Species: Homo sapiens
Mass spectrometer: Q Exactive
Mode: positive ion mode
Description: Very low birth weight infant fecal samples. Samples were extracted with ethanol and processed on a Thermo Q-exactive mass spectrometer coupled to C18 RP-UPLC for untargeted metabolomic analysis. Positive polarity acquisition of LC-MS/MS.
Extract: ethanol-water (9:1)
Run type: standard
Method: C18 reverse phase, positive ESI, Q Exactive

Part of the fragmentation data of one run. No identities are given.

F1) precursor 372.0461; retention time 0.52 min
big peaks [over 30%]: [232.0735 / 260.0681]
mid-size peaks [5 to 30%]: [89.0598 / 133.0861 / 261.0714 / 278.0786]
small peaks [up to 5%]: [73.0287]

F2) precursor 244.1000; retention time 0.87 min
big peaks [over 30%]: [198.9891 / 226.0855 / 244.0970]
mid-size peaks [5 to 30%]: [115.0366 / 198.0900 / 220.9064]
small peaks [up to 5%]: [81.0700 / 85.0806 / 186.1936]

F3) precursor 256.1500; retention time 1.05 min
big peaks [over 30%]: [89.0599 / 133.0860 / 140.0683 / 239.1492]
mid-size peaks [5 to 30%]: [84.9597 / 123.0555 / 149.0600 / 158.9282 / 177.1125 / 213.9236 / 232.9284 / 240.1524 / 250.9395]
small peaks [up to 5%]: [87.0445 / 105.0335 / 134.0897]

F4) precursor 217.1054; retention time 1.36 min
big peaks [over 30%]: [149.0124 / 177.0071 / 217.1054]
mid-size peaks [5 to 30%]: [105.0337 / 111.0442 / 131.0015 / 155.0707 / 157.0264 / 167.0229 / 173.0810 / 194.9440 / 195.0180]
small peaks [up to 5%]: [83.0491 / 129.0548 / 199.0964 / 212.9536]

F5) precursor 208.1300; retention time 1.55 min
big peaks [over 30%]: [84.9600 / 143.9971]
mid-size peaks [5 to 30%]: [87.0441 / 102.9704 / 105.0335 / 120.9808 / 125.9864 / 149.0601 / 150.0663 / 184.9697 / 208.1334]
small peaks [up to 5%]: [162.0076]

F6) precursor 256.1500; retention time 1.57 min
big peaks [over 30%]: [89.0599 / 133.0861 / 140.0682 / 232.9279 / 239.1488]
mid-size peaks [5 to 30%]: [84.9599 / 105.0337 / 149.0596 / 158.9284 / 163.0753 / 176.9383 / 204.9333 / 213.9216 / 250.9392]
small peaks [up to 5%]: [81.0701 / 87.0445 / 111.1157 / 177.1130 / 214.9182 / 240.1519]

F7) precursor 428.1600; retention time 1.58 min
big peaks [over 30%]: [178.0863]
mid-size peaks [5 to 30%]: [120.0122 / 177.0792 / 179.0905 / 209.1049 / 272.3066 / 384.1652 / 428.1583]

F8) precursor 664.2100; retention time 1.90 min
big peaks [over 30%]: [210.0893 / 228.0999 / 386.1216]
mid-size peaks [5 to 30%]: [137.0208 / 207.0267 / 211.0925 / 229.1037 / 301.0724 / 324.1210 / 342.1318 / 368.1097 / 387.1251]
small peaks [up to 5%]: [340.0792 / 369.1150]

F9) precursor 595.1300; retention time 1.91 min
big peaks [over 30%]: [317.0467]
mid-size peaks [5 to 30%]: [237.1119 / 301.0732 / 314.9960 / 316.9919 / 318.0493 / 323.0549 / 324.0580 / 485.3028]

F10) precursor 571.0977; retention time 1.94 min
big peaks [over 30%]: [301.0727]
mid-size peaks [5 to 30%]: [293.0135 / 302.0755]

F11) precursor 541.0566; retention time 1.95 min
big peaks [over 30%]: [156.0116 / 271.0318]
mid-size peaks [5 to 30%]: [92.0496 / 108.0445 / 157.0152 / 272.0343]

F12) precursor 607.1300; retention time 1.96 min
big peaks [over 30%]: [337.1047]
mid-size peaks [5 to 30%]: [314.9953 / 338.1080]
small peaks [up to 5%]: [338.1588]

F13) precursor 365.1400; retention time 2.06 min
big peaks [over 30%]: [192.1022 / 365.1367]
mid-size peaks [5 to 30%]: [206.1177 / 318.0977]

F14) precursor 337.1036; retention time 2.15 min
big peaks [over 30%]: [337.1046]
mid-size peaks [5 to 30%]: [118.0864 / 221.0587]
small peaks [up to 5%]: [58.0656 / 89.0597]

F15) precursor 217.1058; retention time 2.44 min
big peaks [over 30%]: [131.0017 / 149.0124 / 177.0072 / 217.1054]
mid-size peaks [5 to 30%]: [80.9480 / 105.0341 / 111.0441 / 155.0705 / 167.0226 / 173.0814 / 176.9730 / 195.0175]
small peaks [up to 5%]: [56.9654 / 181.1222 / 194.9417]

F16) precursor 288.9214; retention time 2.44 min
big peaks [over 30%]: [90.9768 / 220.9347]
mid-size peaks [5 to 30%]: [71.0859 / 115.0755 / 228.1025 / 244.0975]
small peaks [up to 5%]: [57.0705 / 237.9094]

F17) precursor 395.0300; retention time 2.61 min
big peaks [over 30%]: [355.0456 / 367.0390 / 385.0495]
mid-size peaks [5 to 30%]: [349.0297 / 368.0417 / 370.0266 / 386.0526]

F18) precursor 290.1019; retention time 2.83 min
big peaks [over 30%]: [90.9768 / 272.0914 / 290.1025]
mid-size peaks [5 to 30%]: [220.9343 / 228.1015]
small peaks [up to 5%]: [71.0858 / 150.1124]

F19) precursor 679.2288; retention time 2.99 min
big peaks [over 30%]: [352.1165]
mid-size peaks [5 to 30%]: [334.1067 / 350.1029 / 351.1031 / 353.1193]

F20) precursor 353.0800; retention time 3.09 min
big peaks [over 30%]: [80.9481 / 90.9768 / 120.0385 / 230.1408 / 233.0787 / 334.1058]
mid-size peaks [5 to 30%]: [57.9648 / 59.0495 / 66.0322 / 138.8469 / 287.1154]

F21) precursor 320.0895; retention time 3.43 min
big peaks [over 30%]: [320.0894]
mid-size peaks [5 to 30%]: [80.9481 / 89.0236 / 90.9767]
small peaks [up to 5%]: [54.9761 / 233.7745 / 233.7971 / 240.9632]

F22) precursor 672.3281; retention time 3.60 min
big peaks [over 30%]: [268.0968 / 314.1383]
mid-size peaks [5 to 30%]: [269.1001 / 286.1072 / 315.1416]

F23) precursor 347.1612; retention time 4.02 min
big peaks [over 30%]: [80.9481 / 347.1612]
mid-size peaks [5 to 30%]: [90.9768 / 149.0602 / 329.2073]
small peaks [up to 5%]: [56.9466 / 63.9968 / 74.9456 / 101.8655 / 171.8292 / 220.9370 / 290.2414 / 327.8899]

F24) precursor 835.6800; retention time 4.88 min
big peaks [over 30%]: [86.0967 / 184.0736]
mid-size peaks [5 to 30%]: [146.9820 / 652.5981]

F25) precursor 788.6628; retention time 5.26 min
big peaks [over 30%]: [184.0737]
mid-size peaks [5 to 30%]: [86.0967 / 185.0773]
small peaks [up to 5%]: [125.0000]

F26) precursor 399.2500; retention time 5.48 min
big peaks [over 30%]: [55.0547 / 57.0704 / 83.0858 / 101.0962 / 175.0162 / 184.0737 / 199.0733 / 299.1617]
mid-size peaks [5 to 30%]: [50.0282 / 71.0861 / 73.0289 / 89.0599 / 98.9844 / 104.0091 / 133.0859 / 143.0106 / 159.0026 / 162.9980 / 184.8884 / 213.1551 / 264.2680 / 281.2125 / 282.3123 / 381.3218]

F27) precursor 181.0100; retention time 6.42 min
big peaks [over 30%]: [116.9721 / 139.9881]
mid-size peaks [5 to 30%]: [98.9614 / 138.1027 / 140.0820 / 140.9962 / 164.0822]
small peaks [up to 5%]: [117.9812 / 125.9726 / 139.0981]

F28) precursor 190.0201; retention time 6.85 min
big peaks [over 30%]: [87.9772 / 104.0085 / 105.0038]
mid-size peaks [5 to 30%]: [62.9823 / 107.0606 / 121.9650 / 121.9741 / 125.0710 / 148.0869 / 149.0704 / 149.0827 / 172.0872 / 173.0814]
small peaks [up to 5%]: [73.0288 / 84.0446 / 118.9494 / 150.1023]

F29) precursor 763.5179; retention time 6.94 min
big peaks [over 30%]: [59.0610 / 101.0712]
mid-size peaks [5 to 30%]: [60.0449]

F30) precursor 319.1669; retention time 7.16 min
big peaks [over 30%]: [319.1668]
mid-size peaks [5 to 30%]: [80.9480 / 82.9451 / 184.8895]
small peaks [up to 5%]: [87.9772 / 90.9768 / 182.8941]

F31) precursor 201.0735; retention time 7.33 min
big peaks [over 30%]: [90.9769 / 201.0737]
mid-size peaks [5 to 30%]: [128.1437]
small peaks [up to 5%]: [184.0455]

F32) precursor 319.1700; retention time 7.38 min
big peaks [over 30%]: [319.1670]
mid-size peaks [5 to 30%]: [82.9452 / 184.8891]
small peaks [up to 5%]: [64.9780 / 80.9481 / 90.9767 / 256.8510 / 269.2131]

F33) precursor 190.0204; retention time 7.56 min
big peaks [over 30%]: [87.9772 / 104.0085 / 105.0038]
mid-size peaks [5 to 30%]: [62.9823 / 107.0605 / 121.9657 / 125.0712 / 148.0871 / 149.0708 / 149.0827 / 150.1030 / 172.0871 / 173.0820]
small peaks [up to 5%]: [84.0447 / 121.9743 / 149.1074 / 149.9311]

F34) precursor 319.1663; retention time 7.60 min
big peaks [over 30%]: [319.1667]
mid-size peaks [5 to 30%]: [82.9452 / 90.9767 / 184.8893]
small peaks [up to 5%]: [64.9779 / 86.0377 / 182.8941 / 193.9609 / 252.8778]

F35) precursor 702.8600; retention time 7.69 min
big peaks [over 30%]: [90.9768 / 158.9644 / 226.9520]
mid-size peaks [5 to 30%]: [362.9272]

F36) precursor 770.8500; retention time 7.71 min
big peaks [over 30%]: [90.9768 / 158.9644 / 226.9520]
mid-size peaks [5 to 30%]: [184.0738 / 362.9270 / 430.9146]

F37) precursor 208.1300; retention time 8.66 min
big peaks [over 30%]: [84.9599 / 143.9971 / 149.0599 / 184.9694 / 208.1333]
mid-size peaks [5 to 30%]: [87.0442 / 102.9704 / 105.0336 / 125.9862 / 203.9384]
small peaks [up to 5%]: [59.0496 / 120.9808 / 121.1013 / 150.0654 / 163.0173 / 181.0293]

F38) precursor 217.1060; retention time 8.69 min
big peaks [over 30%]: [149.0124 / 177.0071 / 217.1054]
mid-size peaks [5 to 30%]: [111.0442 / 131.0021 / 155.0708 / 157.0260 / 167.0235 / 173.0812 / 194.9436 / 195.0179]
small peaks [up to 5%]: [56.9654 / 69.0704 / 83.0490 / 89.0598 / 101.0600 / 105.0335 / 113.0603 / 128.9511 / 129.0544 / 146.9610 / 166.0978 / 176.9328 / 176.9723 / 193.9471 / 194.9827 / 199.0962]

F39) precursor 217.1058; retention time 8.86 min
big peaks [over 30%]: [149.0124 / 177.0072 / 217.1054]
mid-size peaks [5 to 30%]: [111.0442 / 131.0017 / 155.0704 / 157.0265 / 167.0227 / 173.0816 / 176.9724 / 194.9431 / 195.0177]
small peaks [up to 5%]: [56.9653 / 83.0493 / 89.0601 / 105.0336 / 128.9511 / 129.0544 / 194.9824]
